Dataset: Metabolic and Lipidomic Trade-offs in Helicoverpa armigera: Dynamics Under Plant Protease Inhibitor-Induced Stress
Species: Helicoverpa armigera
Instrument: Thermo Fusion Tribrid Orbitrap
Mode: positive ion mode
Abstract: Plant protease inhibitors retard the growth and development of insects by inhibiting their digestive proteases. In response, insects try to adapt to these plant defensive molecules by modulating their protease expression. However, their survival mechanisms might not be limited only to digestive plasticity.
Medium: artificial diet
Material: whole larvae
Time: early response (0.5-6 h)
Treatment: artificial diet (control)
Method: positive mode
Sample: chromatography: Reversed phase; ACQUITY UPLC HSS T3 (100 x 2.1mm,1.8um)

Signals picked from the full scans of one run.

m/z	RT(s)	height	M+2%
263.237	722	4.0e5	-
661.581	722	3.5e5	-
496.509	722	3.5e5	-
563.503	724	1.2e6	-
580.530	724	8.1e5	-
824.557	724	6.2e5	-
202.078	724	6.2e5	-
590.514	724	3.2e5	-
554.514	724	2.8e5	-
197.151	724	2.0e5	-
948.786	725	9.3e5	-
768.552	729	1.1e6	-
657.486	729	9.1e5	-
774.645	729	7.4e5	-
578.551	729	6.7e5	-
709.500	729	4.9e5	-
776.558	729	4.2e5	-
668.655	729	2.8e5	-
596.561	730	1.1e6	-
640.624	730	6.5e5	-
662.572	730	6.4e5	-
585.565	730	6.4e5	-
753.561	730	5.9e5	-
780.592	730	3.2e5	-
630.544	730	2.6e5	-
942.740	730	1.6e5	-
809.085	732	6.6e5	-
560.540	732	5.6e5	-
1181.040	732	4.4e5	-
806.650	732	2.4e5	-
794.567	734	5.2e5	-
438.467	734	4.6e5	-
786.523	734	4.2e5	-
280.235	734	2.4e5	-
799.097	734	2.1e5	-
610.588	734	1.9e5	-
749.590	735	7.6e5	-
758.596	735	7.1e5	-
834.599	735	6.9e5	-
830.638	735	5.4e5	-
598.541	735	5.2e5	-
767.540	735	2.0e5	-
952.729	735	2.0e5	-
925.711	735	1.9e5	-
605.476	735	1.6e5	-
797.614	737	9.3e5	-
838.632	737	7.7e5	-
778.642	737	3.8e5	-
1188.753	737	2.6e5	-
804.551	737	2.5e5	-
953.741	737	2.4e5	-
585.486	737	2.2e5	-
757.558	737	2.0e5	-
415.357	737	1.7e5	-
967.771	737	1.1e5	-
796.583	739	9.7e5	-
796.077	739	2.1e5	-
850.555	739	2.0e5	-
866.542	739	1.4e5	-
666.640	739	1.3e5	-
626.536	741	6.0e5	-
755.605	741	5.5e5	-
950.802	741	4.8e5	44
650.572	741	4.3e5	-
931.700	741	4.1e5	-
807.571	741	3.8e5	-
539.504	741	3.8e5	-
951.726	741	3.4e5	-
631.470	741	2.5e5	-
870.661	741	2.3e5	-
764.556	741	2.3e5	-
794.651	741	1.9e5	-
283.263	741	1.9e5	-
751.573	741	1.7e5	-
923.695	741	1.4e5	-
311.185	741	1.2e5	-
922.772	742	1.1e6	18
767.604	742	1.0e6	-
779.604	742	9.4e5	-
598.578	742	7.3e5	-
565.520	742	6.2e5	-
629.512	742	4.8e5	-
632.560	742	4.8e5	-
760.628	742	4.6e5	-
809.614	742	1.8e5	-
927.726	742	1.7e5	-
766.573	742	1.6e5	-
511.472	742	1.0e5	-
774.544	742	9.6e4	-
642.604	742	8.3e4	-
592.530	744	1.1e6	-
1184.004	744	7.0e5	-
764.638	744	6.3e5	-
659.484	744	4.4e5	-
1019.780	744	2.9e5	-
1183.060	744	2.3e5	81
597.486	744	2.0e5	-
566.514	744	1.9e5	-
587.501	744	1.4e5	-
969.788	744	1.3e5	-
